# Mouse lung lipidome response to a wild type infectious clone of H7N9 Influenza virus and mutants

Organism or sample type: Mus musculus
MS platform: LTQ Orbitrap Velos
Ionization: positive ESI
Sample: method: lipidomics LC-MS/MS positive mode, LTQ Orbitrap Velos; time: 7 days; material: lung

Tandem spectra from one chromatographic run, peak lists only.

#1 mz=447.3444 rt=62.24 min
83.068 24, 85.096 200, 99.121 180, 141.099 798, 149.005 73, 289.165 1000, 307.210 369, 431.188 35

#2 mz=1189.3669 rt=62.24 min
281.051 239, 282.019 237, 341.014 221, 342.040 328, 342.999 362, 355.160 856, 356.123 685, 357.189 689, 358.077 284, 429.084 972, 430.066 985, 431.156 806, 432.089 386, 503.059 400, 504.092 271, 505.110 239, 1114.354 883, 1128.313 1000

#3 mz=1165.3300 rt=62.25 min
281.106 61, 283.117 60, 343.061 71, 355.095 191, 356.175 126, 357.052 189, 358.103 104, 429.181 173, 430.158 246, 431.139 228, 432.151 182, 433.088 89, 505.304 85, 506.136 114, 1114.860 102, 1116.233 1000, 1129.631 46, 1130.448 301

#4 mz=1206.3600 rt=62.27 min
280.292 219, 415.199 571, 473.694 236, 600.113 270, 708.957 308, 807.268 499, 809.512 373, 811.219 596, 862.852 289, 918.166 333, 989.894 252, 1038.180 462, 1083.296 321, 1094.953 367, 1120.869 409, 1160.443 329, 1188.269 1000, 1190.710 325

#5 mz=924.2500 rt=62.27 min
207.125 81, 237.046 1000, 238.077 361, 239.072 231, 311.088 244, 312.017 60, 355.157 91, 356.974 54, 371.214 85, 372.893 91, 387.193 61, 429.150 55, 431.168 80, 445.165 86, 461.201 81, 535.261 55, 609.259 63, 906.544 104

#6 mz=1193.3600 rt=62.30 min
342.167 324, 343.053 732, 355.132 589, 356.216 455, 357.157 942, 358.168 455, 371.261 200, 430.090 509, 431.185 1000, 432.196 174, 505.168 391, 539.418 182, 836.767 223, 1114.954 236, 1116.338 385, 1130.534 338, 1134.090 347, 1175.279 229

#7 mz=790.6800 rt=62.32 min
184.005 1000, 185.006 182, 186.007 48, 605.618 190, 649.548 98, 747.531 64, 771.776 28, 772.724 98

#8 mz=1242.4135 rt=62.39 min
346.117 156, 496.491 129, 777.781 111, 787.803 110, 835.385 449, 867.757 179, 915.686 158, 955.967 115, 1013.848 134, 1040.104 128, 1045.204 143, 1049.933 146, 1086.192 149, 1181.938 202, 1182.980 299, 1198.125 121, 1224.200 1000, 1225.206 306

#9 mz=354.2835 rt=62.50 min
103.076 1000, 175.052 686, 267.016 32, 337.267 297

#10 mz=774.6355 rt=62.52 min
183.951 1000, 184.778 45, 390.352 64, 518.490 24, 536.346 23, 632.865 37, 633.620 823, 634.263 42, 650.569 76, 714.714 21, 731.519 207, 755.718 20, 756.648 122

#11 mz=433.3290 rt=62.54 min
99.078 151, 127.117 600, 141.070 701, 148.988 256, 210.943 65, 275.119 1000, 289.091 974, 293.143 316, 307.208 315, 318.909 85, 320.927 391, 321.937 48, 322.910 301, 345.082 53, 397.370 43, 415.355 171, 416.287 60, 424.697 92

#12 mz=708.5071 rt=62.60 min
184.072 358, 185.076 96, 186.077 38, 439.199 55, 455.227 29, 495.263 735, 551.325 1000, 581.366 27, 582.366 39, 607.388 576, 663.451 121, 708.510 48

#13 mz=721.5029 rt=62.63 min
184.037 1000, 185.004 215, 421.442 51, 422.467 66, 423.410 56, 424.448 64, 578.805 54, 580.671 41, 595.446 49, 597.662 50, 602.704 136, 623.617 37, 661.615 55, 675.687 34, 676.818 81, 702.975 48, 703.663 140, 704.734 97

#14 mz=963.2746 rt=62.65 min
361.337 40, 504.552 46, 522.566 89, 602.579 1000, 603.586 296, 729.340 35, 785.708 41, 879.674 51, 881.826 42, 882.954 42, 903.605 92, 904.731 49, 905.848 53, 927.064 57, 927.862 68, 944.864 635, 945.834 444, 946.922 105

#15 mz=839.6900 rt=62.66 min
124.999 33, 146.981 391, 184.072 1000, 185.076 52, 633.640 34, 634.570 28, 634.648 26, 653.600 24, 654.611 125, 655.616 597, 656.622 483, 779.607 293, 780.613 296, 839.692 71

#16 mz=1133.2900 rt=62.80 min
266.936 317, 340.974 601, 341.948 472, 343.012 343, 355.040 1000, 356.121 683, 357.123 554, 371.148 741, 372.178 668, 373.063 454, 429.134 407, 430.127 416, 431.113 471, 432.198 336, 445.184 633, 446.108 549, 447.049 406, 448.109 356

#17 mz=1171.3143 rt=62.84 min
659.492 134, 734.748 374, 768.812 131, 818.768 127, 835.797 318, 837.585 230, 843.693 171, 845.797 193, 855.722 147, 862.543 141, 923.681 221, 1099.241 264, 1112.203 543, 1126.943 1000, 1127.937 199, 1136.907 181, 1154.470 774, 1155.242 228

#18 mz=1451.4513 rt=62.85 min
602.622 350, 852.822 355, 1014.781 125, 1092.113 297, 1232.996 255, 1391.298 138, 1408.585 355, 1433.491 1000

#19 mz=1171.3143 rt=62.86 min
554.541 47, 603.582 46, 625.886 57, 743.575 55, 777.680 51, 837.779 59, 907.817 54, 919.727 61, 1105.379 64, 1111.984 74, 1114.525 99, 1125.067 175, 1125.834 1000, 1126.868 192, 1135.648 75, 1153.172 162, 1153.939 64, 1155.578 44

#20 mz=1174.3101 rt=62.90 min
614.294 459, 714.139 420, 727.598 455, 728.798 415, 835.960 655, 857.905 524, 887.946 443, 995.954 490, 1042.102 430, 1075.525 513, 1093.245 701, 1114.040 1000, 1114.760 560, 1127.945 595, 1129.254 408, 1139.174 607, 1142.979 477, 1157.203 789

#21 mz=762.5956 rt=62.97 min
183.996 1000, 185.022 29, 577.557 94, 621.608 100, 663.448 109

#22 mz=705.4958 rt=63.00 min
184.072 57, 327.077 249, 453.217 646, 579.357 1000, 705.497 774

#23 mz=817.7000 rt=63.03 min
183.963 1000, 184.917 219, 185.971 67, 280.976 28, 355.008 100, 632.620 71, 758.714 31, 798.687 31, 799.716 101

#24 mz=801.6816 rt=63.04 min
183.966 1000, 184.780 50, 660.636 109, 757.589 20, 758.608 23, 759.607 20, 783.077 40, 783.730 216

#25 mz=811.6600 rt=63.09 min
184.018 166, 392.299 22, 627.639 40, 628.649 46, 670.714 91, 750.796 53, 751.697 706, 752.637 1000, 753.598 31, 793.750 44

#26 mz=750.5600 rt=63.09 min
146.981 63, 184.072 596, 185.076 134, 186.077 54, 327.077 56, 453.217 216, 579.357 630, 626.581 294, 705.497 1000

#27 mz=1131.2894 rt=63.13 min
250.817 152, 266.956 172, 281.036 259, 340.960 440, 342.149 295, 342.999 223, 355.040 810, 356.090 431, 357.145 565, 371.076 857, 372.143 398, 373.192 378, 429.192 532, 430.089 305, 431.117 499, 445.108 1000, 446.194 223, 447.165 317

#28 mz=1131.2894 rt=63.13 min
250.947 107, 266.998 325, 281.003 360, 324.999 168, 341.037 486, 342.049 177, 355.033 1000, 355.986 410, 371.040 832, 372.016 596, 429.153 701, 430.197 361, 445.103 836, 446.099 412, 504.135 118, 519.203 192, 520.166 267, 1113.262 154

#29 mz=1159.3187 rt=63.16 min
281.069 397, 285.091 281, 355.102 1000, 371.201 523, 793.653 326, 835.715 293, 871.099 349, 925.762 428, 960.817 388, 998.070 773, 998.938 495, 1054.734 358, 1096.849 407, 1100.988 366, 1102.128 536, 1111.372 535, 1125.191 442, 1142.281 790

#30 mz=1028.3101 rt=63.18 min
163.060 44, 223.063 62, 225.044 32, 237.078 1000, 238.078 237, 239.074 149, 299.062 24, 311.097 69

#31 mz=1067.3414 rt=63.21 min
430.227 208, 509.380 181, 757.549 870, 785.672 321, 812.502 151, 823.778 161, 831.477 194, 836.725 217, 837.617 369, 955.617 164, 980.027 416, 982.686 170, 1006.080 160, 1008.004 219, 1011.647 732, 1023.660 173, 1049.138 735, 1049.994 1000

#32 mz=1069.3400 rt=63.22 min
417.307 335, 468.142 140, 743.563 142, 761.649 210, 837.802 136, 846.127 136, 886.903 134, 915.852 150, 971.079 156, 980.931 134, 995.133 135, 1009.174 302, 1009.925 605, 1010.867 240, 1013.910 160, 1051.136 1000, 1052.025 530, 1052.635 137

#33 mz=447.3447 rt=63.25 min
99.052 162, 141.057 677, 148.972 41, 289.065 1000, 307.156 328, 430.990 29

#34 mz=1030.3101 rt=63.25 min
123.155 45, 164.124 38, 223.061 48, 236.250 35, 237.078 1000, 238.078 382, 239.075 467, 240.076 68, 311.092 46, 386.905 32, 495.226 34, 621.650 39, 686.777 41, 745.995 43, 804.186 42, 817.839 36

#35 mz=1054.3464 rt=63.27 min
281.057 120, 355.074 149, 417.375 118, 577.291 120, 770.834 145, 800.899 142, 837.810 104, 846.806 136, 851.885 107, 923.505 131, 978.416 1000, 981.192 112, 992.879 109, 994.769 188, 995.988 327, 997.941 142, 1037.220 510, 1038.090 331

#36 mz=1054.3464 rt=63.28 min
237.106 88, 281.141 114, 348.252 86, 355.093 304, 377.105 91, 429.136 86, 764.839 84, 837.969 96, 881.966 137, 891.727 116, 955.455 191, 977.352 1000, 978.743 88, 993.996 133, 995.587 183, 996.974 187, 1036.017 475, 1036.956 434

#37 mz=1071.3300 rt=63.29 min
267.027 251, 281.072 269, 341.043 346, 342.028 218, 355.106 1000, 356.091 339, 371.165 302, 372.125 318, 415.063 120, 429.038 552, 430.199 268, 445.077 423, 446.129 392, 810.950 114, 930.960 112, 1011.585 122, 1053.085 184, 1054.121 240

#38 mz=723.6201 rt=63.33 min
184.014 142, 364.359 120, 365.231 113, 471.270 86, 577.655 110, 599.625 809, 608.490 80, 625.632 465, 660.623 81, 663.693 126, 664.450 145, 665.574 129, 678.760 127, 680.549 98, 687.597 102, 705.512 432, 706.639 370, 723.628 1000

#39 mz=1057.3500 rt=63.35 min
355.169 263, 356.232 142, 649.583 241, 651.650 147, 747.322 139, 805.571 317, 810.874 213, 835.802 419, 972.718 232, 975.987 182, 979.341 199, 980.307 549, 997.193 759, 998.164 244, 1012.615 208, 1021.318 216, 1038.992 1000, 1039.946 701

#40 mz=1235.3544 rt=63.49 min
297.022 70, 341.282 129, 429.154 81, 430.119 144, 445.041 144, 562.979 80, 637.564 256, 653.388 232, 775.582 102, 797.723 282, 1037.303 151, 1161.946 203, 1187.037 1000, 1187.833 256, 1190.116 147, 1199.298 388, 1201.463 494, 1219.491 111

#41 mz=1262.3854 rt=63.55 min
267.898 129, 280.958 419, 341.065 487, 355.103 406, 356.073 156, 371.101 300, 416.166 150, 429.027 1000, 430.208 397, 444.884 182, 503.261 242, 504.177 409, 520.445 165, 1111.089 171, 1184.579 136, 1186.230 221, 1200.464 728, 1244.978 162

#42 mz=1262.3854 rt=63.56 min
281.116 463, 325.062 124, 341.049 557, 355.178 1000, 371.263 310, 415.265 206, 429.122 932, 445.135 130, 503.215 689, 577.220 108, 644.601 81, 650.993 85, 881.104 82, 947.490 88, 1022.874 103, 1173.200 88, 1185.286 553, 1199.450 239

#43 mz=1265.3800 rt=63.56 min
266.898 117, 281.015 137, 295.149 153, 341.003 236, 342.085 131, 343.013 232, 355.195 493, 429.131 1000, 431.182 344, 503.165 250, 504.231 152, 505.137 260, 751.909 256, 1102.982 120, 1139.778 254, 1148.195 150, 1188.443 409, 1202.217 203

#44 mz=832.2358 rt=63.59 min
149.044 384, 167.055 76, 184.072 62, 221.083 428, 225.042 218, 239.094 211, 266.998 49, 281.050 367, 285.009 311, 299.061 494, 341.017 167, 344.975 123, 355.069 1000, 359.027 282, 400.983 108, 415.035 220, 418.994 60, 429.087 47

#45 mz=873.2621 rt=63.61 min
143.858 64, 184.072 1000, 215.214 55, 218.037 52, 224.906 60, 274.967 108, 341.102 53, 374.383 73, 415.866 60, 429.710 61, 436.381 57, 439.249 66, 556.991 61, 571.861 57, 651.474 61, 804.367 66

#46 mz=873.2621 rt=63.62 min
184.046 165, 593.538 148, 599.550 513, 687.788 416, 688.832 159, 690.733 99, 732.768 152, 754.632 134, 785.676 107, 786.714 106, 811.656 105, 813.010 225, 813.808 1000, 814.811 613, 829.636 167, 830.834 109, 854.890 562, 855.771 364

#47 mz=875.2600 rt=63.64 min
587.363 53, 589.529 43, 601.600 147, 690.828 39, 730.442 26, 733.672 1000, 734.718 337, 745.627 39, 751.777 28, 752.846 75, 756.680 41, 790.502 39, 816.622 63, 831.686 763, 832.733 439, 856.869 58, 857.777 62, 859.817 41

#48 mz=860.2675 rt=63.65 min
184.071 175, 207.954 300, 355.127 564, 653.619 211, 674.616 697, 675.557 961, 762.616 193, 772.615 973, 773.573 823, 800.017 338, 800.858 517, 801.664 1000, 803.263 545, 804.462 404, 815.146 212, 816.756 338, 841.843 599, 842.821 312

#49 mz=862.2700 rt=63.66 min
207.945 129, 355.119 89, 357.085 65, 579.343 61, 655.630 115, 676.625 126, 677.573 519, 678.666 66, 679.705 109, 721.834 90, 764.744 79, 775.623 298, 801.800 87, 802.649 946, 803.609 1000, 826.799 89, 843.851 67, 844.838 167

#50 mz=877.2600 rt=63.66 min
184.107 144, 372.237 58, 603.581 93, 735.012 61, 735.708 1000, 736.740 555, 789.576 100, 800.794 73, 813.965 74, 817.702 131, 818.816 145, 831.799 79, 833.109 64, 833.754 291, 834.716 72, 841.670 88, 858.849 67, 859.708 247

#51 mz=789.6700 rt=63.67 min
183.980 1000, 184.953 111, 604.622 67, 770.698 23, 771.704 123

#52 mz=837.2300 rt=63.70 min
281.053 89, 282.042 98, 283.050 142, 284.029 78, 355.105 246, 356.120 336, 357.097 611, 358.085 417, 359.082 246, 360.082 78, 431.133 69, 505.163 85, 506.148 84, 507.155 74, 651.629 74, 776.693 73, 777.691 1000, 778.675 706

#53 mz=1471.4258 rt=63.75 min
342.172 69, 573.554 104, 599.680 744, 625.512 128, 826.609 94, 854.690 272, 870.519 169, 873.534 1000, 878.649 140, 880.392 54, 897.575 81, 899.520 127, 967.202 56, 1327.334 71, 1356.066 263, 1415.928 48, 1429.001 169

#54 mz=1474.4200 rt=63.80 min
538.483 39, 599.628 644, 601.443 299, 799.495 38, 848.487 31, 855.711 48, 873.579 990, 874.596 91, 875.677 1000, 876.658 26, 895.600 26, 900.223 51, 901.594 111

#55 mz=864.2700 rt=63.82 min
184.033 57, 357.158 26, 401.257 30, 590.677 31, 678.703 24, 679.666 57, 680.708 22, 681.741 182, 765.620 31, 776.697 61, 777.693 37, 782.730 41, 804.672 213, 805.619 1000, 806.514 45, 819.106 26, 845.879 37, 846.773 79

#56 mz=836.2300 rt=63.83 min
149.044 426, 221.083 312, 223.079 170, 281.050 194, 283.048 209, 285.009 165, 287.005 185, 299.060 254, 301.057 267, 355.068 394, 356.068 371, 357.066 770, 358.066 277, 359.062 207, 361.024 167, 652.596 1000, 653.600 388, 776.588 319

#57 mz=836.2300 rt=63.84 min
266.972 67, 268.982 50, 281.070 112, 282.050 65, 283.078 109, 355.080 323, 356.080 291, 357.088 622, 358.109 221, 359.099 214, 431.141 86, 505.167 102, 506.253 53, 507.155 69, 651.608 114, 776.671 1000, 777.685 446, 819.163 58

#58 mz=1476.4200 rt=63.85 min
574.869 118, 599.590 138, 600.760 175, 601.656 209, 602.694 343, 625.777 72, 705.374 90, 742.795 142, 849.551 53, 857.612 136, 858.484 101, 873.628 376, 874.661 756, 875.539 1000, 876.648 732, 877.569 179, 1211.888 96, 1316.560 145

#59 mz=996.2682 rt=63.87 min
237.044 1000, 238.038 353, 281.118 105, 311.099 117, 312.161 72, 341.047 80, 355.132 118, 356.158 72, 371.215 105, 385.247 53, 386.188 56, 429.090 81, 503.268 70, 504.189 61, 607.294 56, 682.360 104, 835.815 218, 979.036 60

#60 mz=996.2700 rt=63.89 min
207.093 54, 237.025 1000, 237.778 47, 281.026 60, 311.060 160, 341.013 47, 355.101 161, 371.048 120, 385.132 75, 429.133 100, 445.134 94, 459.231 70, 503.166 63, 519.204 55, 533.228 40, 607.228 65, 681.314 46, 978.067 52
